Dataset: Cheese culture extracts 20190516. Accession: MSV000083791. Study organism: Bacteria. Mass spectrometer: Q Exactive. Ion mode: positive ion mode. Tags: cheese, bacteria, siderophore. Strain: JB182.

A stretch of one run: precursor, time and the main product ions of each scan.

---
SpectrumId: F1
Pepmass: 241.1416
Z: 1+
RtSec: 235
peakList:
  - mz: 84.0813
    intensity: 4
  - mz: 90.9485
    intensity: 4
  - mz: 101.0597
    intensity: 5
  - mz: 130.0653
    intensity: 4
  - mz: 149.0717
    intensity: 4
  - mz: 168.0197
    intensity: 4
  - mz: 178.1193
    intensity: 4
  - mz: 202.8508
    intensity: 4
  - mz: 218.0459
    intensity: 4
  - mz: 223.0507
    intensity: 6
  - mz: 224.0349
    intensity: 10
  - mz: 241.1413
    intensity: 100

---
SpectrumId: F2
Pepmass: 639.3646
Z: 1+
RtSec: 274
peakList:
  - mz: 70.0655
    intensity: 9
  - mz: 97.9917
    intensity: 3
  - mz: 116.0020
    intensity: 10
  - mz: 134.0127
    intensity: 11
  - mz: 142.0180
    intensity: 7
  - mz: 152.0234
    intensity: 3
  - mz: 160.0281
    intensity: 17
  - mz: 178.0385
    intensity: 4
  - mz: 227.0707
    intensity: 14
  - mz: 228.1273
    intensity: 11
  - mz: 246.1379
    intensity: 26
  - mz: 254.1422
    intensity: 7
  - mz: 264.1494
    intensity: 3
  - mz: 272.1536
    intensity: 16
  - mz: 290.1631
    intensity: 3
  - mz: 295.1695
    intensity: 59
  - mz: 296.1537
    intensity: 9
  - mz: 313.1801
    intensity: 100
  - mz: 314.1648
    intensity: 5
  - mz: 331.1906
    intensity: 9
  - mz: 336.1965
    intensity: 10
  - mz: 339.1592
    intensity: 10
  - mz: 348.1645
    intensity: 4
  - mz: 359.6722
    intensity: 3
  - mz: 363.1948
    intensity: 7
  - mz: 380.2232
    intensity: 24
  - mz: 381.2065
    intensity: 16
  - mz: 398.2332
    intensity: 5
  - mz: 449.3018
    intensity: 5
  - mz: 467.2180
    intensity: 3
  - mz: 467.3148
    intensity: 5
  - mz: 489.2618
    intensity: 6
  - mz: 534.3569
    intensity: 5
  - mz: 551.3845
    intensity: 6
  - mz: 595.3746
    intensity: 4
  - mz: 639.3629
    intensity: 11

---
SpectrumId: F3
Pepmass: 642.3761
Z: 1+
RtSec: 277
peakList:
  - mz: 70.0656
    intensity: 14
  - mz: 72.0816
    intensity: 2
  - mz: 86.0967
    intensity: 4
  - mz: 109.0065
    intensity: 3
  - mz: 128.9001
    intensity: 2
  - mz: 137.8190
    intensity: 2
  - mz: 152.0312
    intensity: 2
  - mz: 172.1884
    intensity: 2
  - mz: 188.0357
    intensity: 6
  - mz: 278.1728
    intensity: 27
  - mz: 280.8821
    intensity: 3
  - mz: 323.1942
    intensity: 47
  - mz: 342.1714
    intensity: 100

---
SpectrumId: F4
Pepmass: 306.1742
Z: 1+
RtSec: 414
peakList:
  - mz: 56.9653
    intensity: 7
  - mz: 265.1471
    intensity: 11
  - mz: 283.1583
    intensity: 100
  - mz: 301.1690
    intensity: 41
  - mz: 306.1744
    intensity: 11

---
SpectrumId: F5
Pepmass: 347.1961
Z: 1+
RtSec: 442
peakList:
  - mz: 91.8662
    intensity: 3
  - mz: 110.9438
    intensity: 1
  - mz: 318.8062
    intensity: 2
  - mz: 347.1961
    intensity: 100

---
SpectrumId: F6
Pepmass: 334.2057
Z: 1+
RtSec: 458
peakList:
  - mz: 56.9654
    intensity: 4
  - mz: 293.1788
    intensity: 23
  - mz: 311.1898
    intensity: 100
  - mz: 329.2003
    intensity: 19
  - mz: 334.2055
    intensity: 11

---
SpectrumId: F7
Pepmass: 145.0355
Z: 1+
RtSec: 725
peakList:
  - mz: 62.9296
    intensity: 10
  - mz: 84.9600
    intensity: 2
  - mz: 97.0078
    intensity: 9
  - mz: 103.9557
    intensity: 4
  - mz: 121.9664
    intensity: 54
  - mz: 122.0195
    intensity: 100
  - mz: 145.0355
    intensity: 10
